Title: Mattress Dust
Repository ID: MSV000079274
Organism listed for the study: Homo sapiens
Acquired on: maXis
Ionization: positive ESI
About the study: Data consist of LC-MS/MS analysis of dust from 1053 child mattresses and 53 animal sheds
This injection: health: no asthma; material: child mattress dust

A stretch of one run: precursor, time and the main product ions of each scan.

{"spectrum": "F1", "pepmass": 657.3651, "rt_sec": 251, "mz_values": [657.366], "intensity_values": [100]}

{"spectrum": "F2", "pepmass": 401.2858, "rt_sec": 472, "mz_values": [296.293, 297.295, 298.297, 399.175, 401.285], "intensity_values": [100, 26, 6, 5, 76]}

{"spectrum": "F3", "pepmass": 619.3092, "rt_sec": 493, "mz_values": [499.360, 617.362, 619.307], "intensity_values": [9, 9, 100]}

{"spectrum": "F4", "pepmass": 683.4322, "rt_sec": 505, "mz_values": [683.431], "intensity_values": [100]}

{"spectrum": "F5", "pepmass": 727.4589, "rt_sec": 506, "mz_values": [727.459], "intensity_values": [100]}

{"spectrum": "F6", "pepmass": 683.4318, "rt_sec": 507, "mz_values": [385.169, 683.432], "intensity_values": [1, 100]}

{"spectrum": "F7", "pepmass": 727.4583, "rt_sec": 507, "mz_values": [556.345, 727.458], "intensity_values": [6, 100]}

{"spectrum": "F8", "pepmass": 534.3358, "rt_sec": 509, "mz_values": [133.087, 144.075, 177.111, 333.184, 531.831, 532.376, 534.335], "intensity_values": [9, 10, 7, 7, 4, 7, 100]}

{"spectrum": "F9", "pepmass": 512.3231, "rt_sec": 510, "mz_values": [133.085, 144.075, 177.112, 221.140, 289.158, 333.185, 377.214, 509.330, 510.328, 512.323], "intensity_values": [7, 8, 5, 3, 6, 6, 9, 7, 4, 100]}

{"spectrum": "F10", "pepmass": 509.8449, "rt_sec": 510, "mz_values": [127.034, 133.085, 144.076, 166.087, 169.195, 171.061, 177.113, 221.139, 333.182, 377.214, 381.188, 385.257, 397.172, 421.224, 422.224, 451.214, 481.267, 507.327, 508.331], "intensity_values": [2, 6, 7, 5, 2, 3, 4, 3, 3, 3, 3, 2, 2, 2, 2, 2, 2, 100, 54]}

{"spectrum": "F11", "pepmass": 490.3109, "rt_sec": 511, "mz_values": [133.087, 177.112, 233.073, 265.161, 289.161, 333.187, 375.197, 377.212, 429.284, 481.255, 487.298, 487.807, 490.309], "intensity_values": [14, 7, 6, 5, 4, 4, 3, 3, 4, 3, 3, 3, 100]}

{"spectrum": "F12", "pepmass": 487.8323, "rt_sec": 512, "mz_values": [133.086, 144.079, 177.111, 221.139, 247.201, 289.161, 333.187, 334.193, 377.215, 419.230], "intensity_values": [100, 19, 48, 19, 20, 35, 33, 28, 43, 25]}

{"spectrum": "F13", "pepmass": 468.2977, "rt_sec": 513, "mz_values": [133.085, 144.076, 177.113, 333.189, 377.212, 385.177, 465.306, 468.297], "intensity_values": [11, 7, 4, 6, 5, 7, 11, 100]}

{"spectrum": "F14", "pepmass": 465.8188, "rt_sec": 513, "mz_values": [117.092, 127.038, 133.086, 177.111, 289.157, 333.188, 337.164, 377.195, 378.195, 385.173, 463.301, 464.306], "intensity_values": [2, 2, 5, 3, 3, 3, 5, 5, 3, 2, 100, 58]}

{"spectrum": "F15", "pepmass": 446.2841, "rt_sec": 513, "mz_values": [131.071, 133.086, 144.081, 177.111, 233.068, 289.165, 333.183, 377.214, 443.271, 443.778, 444.263, 444.779, 446.283], "intensity_values": [5, 10, 6, 14, 5, 6, 9, 7, 5, 10, 7, 5, 100]}

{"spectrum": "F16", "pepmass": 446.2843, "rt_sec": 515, "mz_values": [133.083, 333.189, 446.284], "intensity_values": [15, 9, 100]}

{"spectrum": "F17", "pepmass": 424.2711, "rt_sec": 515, "mz_values": [309.283, 324.325, 333.185, 385.170, 421.760, 424.270], "intensity_values": [11, 10, 13, 32, 20, 100]}

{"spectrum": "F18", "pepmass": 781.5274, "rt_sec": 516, "mz_values": [781.528], "intensity_values": [100]}

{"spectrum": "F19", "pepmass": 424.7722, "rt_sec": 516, "mz_values": [309.276, 324.324, 325.329, 385.175, 424.775], "intensity_values": [6, 100, 12, 7, 3]}

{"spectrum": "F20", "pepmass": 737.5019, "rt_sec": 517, "mz_values": [177.111, 737.502], "intensity_values": [1, 100]}

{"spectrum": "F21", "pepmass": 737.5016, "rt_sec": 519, "mz_values": [737.500], "intensity_values": [100]}

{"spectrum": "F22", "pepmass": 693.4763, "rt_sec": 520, "mz_values": [693.076, 693.313, 693.476], "intensity_values": [1, 1, 100]}

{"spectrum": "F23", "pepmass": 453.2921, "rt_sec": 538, "mz_values": [144.078, 162.032, 289.159, 453.290], "intensity_values": [8, 9, 8, 100]}

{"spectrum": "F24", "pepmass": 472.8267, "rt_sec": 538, "mz_values": [133.081, 144.075, 177.113], "intensity_values": [100, 99, 73]}

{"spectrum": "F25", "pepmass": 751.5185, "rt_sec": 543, "mz_values": [751.364, 751.516], "intensity_values": [2, 100]}

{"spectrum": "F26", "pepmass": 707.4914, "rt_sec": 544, "mz_values": [707.490], "intensity_values": [100]}

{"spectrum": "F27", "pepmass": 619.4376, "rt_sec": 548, "mz_values": [619.296, 619.439], "intensity_values": [1, 100]}

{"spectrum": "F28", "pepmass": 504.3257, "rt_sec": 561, "mz_values": [133.085, 144.076, 166.089, 177.111, 289.157, 333.185, 377.212, 481.256, 504.324], "intensity_values": [9, 6, 5, 6, 6, 4, 6, 4, 100]}

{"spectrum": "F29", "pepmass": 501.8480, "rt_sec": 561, "mz_values": [102.067, 133.086, 144.077, 166.086, 177.113, 221.136, 333.186, 375.200, 377.215, 385.253, 481.250], "intensity_values": [30, 78, 72, 39, 100, 31, 59, 46, 94, 36, 41]}

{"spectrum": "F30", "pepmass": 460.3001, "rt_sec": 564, "mz_values": [133.087, 144.075, 177.112, 333.183, 377.209, 437.238, 458.343, 460.299], "intensity_values": [5, 4, 5, 8, 5, 4, 4, 100]}
